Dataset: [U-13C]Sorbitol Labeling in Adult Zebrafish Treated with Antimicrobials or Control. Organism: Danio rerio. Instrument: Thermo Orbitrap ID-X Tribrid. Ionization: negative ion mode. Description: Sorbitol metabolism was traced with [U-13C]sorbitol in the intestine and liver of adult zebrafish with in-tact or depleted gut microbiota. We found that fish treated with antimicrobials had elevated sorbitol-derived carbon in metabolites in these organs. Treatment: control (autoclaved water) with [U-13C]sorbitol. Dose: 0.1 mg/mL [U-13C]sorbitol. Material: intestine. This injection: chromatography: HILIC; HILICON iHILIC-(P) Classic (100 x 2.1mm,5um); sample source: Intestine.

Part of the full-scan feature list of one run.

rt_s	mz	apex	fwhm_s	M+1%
1039	78.959	2.7e4	10	-
1042	78.959	2.7e4	7	-
1044	142.020	1.5e4	14	-
1044	121.031	6.0e3	4	-
1046	112.988	7.9e3	15	-
1048	94.981	4.2e4	4	-
1048	78.959	3.1e4	4	-
1052	141.020	7.9e3	28	-
1052	125.900	4.3e4	19	-
1052	96.970	2.3e4	6	-
1053	94.981	4.0e4	5	-
1054	196.976	5.6e3	10	-
1055	270.101	5.6e3	155	-
1055	114.936	5.1e4	48	-
1055	78.959	2.5e4	4	-
1055	174.952	1.5e4	8	-
1056	121.031	7.4e3	13	-
1057	89.024	1.5e5	15	0
1057	73.029	2.6e4	5	3
1060	123.902	1.1e5	33	-
1060	78.959	2.9e4	5	-
1060	141.020	8.1e3	21	-
1060	89.025	1.3e5	2	-
1060	125.900	4.0e4	2	-
1062	89.024	1.5e5	4	-
1062	118.993	1.4e4	15	-
1064	125.900	3.8e4	4	-
1064	117.020	5.0e3	5	-
1065	120.038	2.4e4	20	5
1066	518.008	4.1e3	11	-
1067	78.959	2.2e4	4	-
1068	321.066	3.7e4	8	12
1068	89.024	1.5e5	3	-
1068	302.052	9.2e4	8	8
1068	121.031	8.2e3	8	-
1069	496.026	3.2e4	9	15
1069	342.044	8.7e3	10	-
1069	240.051	4.9e3	10	-
1070	78.959	2.6e4	3	-
1070	112.052	4.4e3	3	-
1072	141.020	1.0e4	51	-
1073	147.030	4.4e3	11	-
1074	89.025	1.5e5	6	-
1074	68.996	4.1e4	5	-
1074	78.959	2.6e4	4	-
1074	121.031	6.5e3	7	-
1074	174.950	4.6e3	6	-
1075	120.038	1.9e4	8	-
1078	89.024	1.4e5	7	-
1078	68.996	4.6e4	20	-
1079	99.007	6.5e3	2	-
1080	121.031	8.0e3	5	-
1082	78.959	2.4e4	5	-
1082	248.974	4.3e3	7	-
1083	78.959	2.7e4	3	-
1084	125.900	3.9e4	5	-
1085	89.024	1.5e5	6	1
1085	78.959	2.4e4	3	-
1088	125.900	4.1e4	6	1
1089	112.052	8.8e3	5	-
1091	89.025	1.4e5	4	-
1093	125.900	3.8e4	4	-
1094	89.024	1.5e5	4	-
1094	68.996	3.7e4	4	-
1094	99.007	6.0e3	3	-
1096	125.900	4.3e4	2	-
1097	89.024	1.5e5	7	-
1097	120.038	2.0e4	2	-
1097	125.900	3.4e4	4	-
1097	121.031	8.8e3	12	-
1098	114.936	4.8e4	5	-
1098	73.030	2.1e4	4	-
1100	83.025	2.2e4	156	-
1101	505.979	7.4e3	13	-
1103	78.959	2.4e4	3	-
1103	120.038	1.9e4	11	-
1103	174.952	1.3e4	8	-
1104	89.024	1.5e5	9	-
1106	117.020	4.3e3	8	-
1106	112.999	7.0e3	7	-
1108	174.952	1.2e4	7	-
1109	89.025	1.4e5	3	-
1111	174.952	1.1e4	7	-
1113	78.959	2.3e4	3	-
1114	89.024	1.4e5	5	-
1115	260.873	1.0e4	12	-
1115	414.856	7.1e3	13	-
1115	436.838	6.4e3	14	-
1115	78.959	2.1e4	2	-
1117	238.897	5.3e3	7	-
1118	174.952	1.1e4	8	-
1119	238.899	5.0e3	8	-
1120	78.959	2.6e4	4	-
1120	125.900	2.2e4	4	-
1121	89.024	1.5e5	10	-
1124	125.900	4.2e4	18	-
1124	141.019	9.3e3	24	-
1124	99.007	5.4e3	4	-
1125	103.040	2.4e4	5	-
1125	111.020	4.3e3	5	-
1126	89.025	1.4e5	3	-
1126	125.900	5.4e4	9	-
1127	78.959	2.3e4	4	-
1127	141.019	8.4e3	12	-
1128	112.988	7.7e3	24	-
1130	89.025	1.5e5	5	-
1131	78.959	2.2e4	5	-
1133	89.024	1.5e5	10	-
1134	174.952	1.3e4	7	-
1137	125.900	4.0e4	4	2
1137	174.952	1.3e4	5	-
1137	121.031	8.0e3	13	-
1141	103.040	3.6e4	4	-
1141	78.959	2.4e4	7	-
1142	89.024	1.5e5	9	-
1143	94.981	3.8e4	3	-
1143	174.952	1.2e4	4	-
1144	78.959	1.6e4	3	-
1144	141.019	6.7e3	19	-
1146	125.900	2.4e4	5	-
1146	174.952	1.3e4	9	-
1147	89.025	1.3e5	3	-
1147	120.038	2.1e4	5	-
1147	141.020	1.1e4	18	-
1149	156.950	4.6e3	6	-
1149	82.041	4.3e3	5	-
1153	174.952	1.1e4	10	-
1153	117.019	6.6e3	5	-
1154	120.038	2.0e4	9	-
1155	78.959	1.4e4	4	-
1155	121.031	8.8e3	4	-
1156	125.900	3.7e4	17	2
1157	78.959	2.4e4	2	-
1158	73.030	2.4e4	3	-
1158	75.009	1.3e4	122	-
1159	78.959	2.2e4	4	-
1161	89.024	1.5e5	2	-
1163	78.959	2.2e4	7	-
1164	120.038	2.0e4	7	-
1167	78.959	2.1e4	2	-
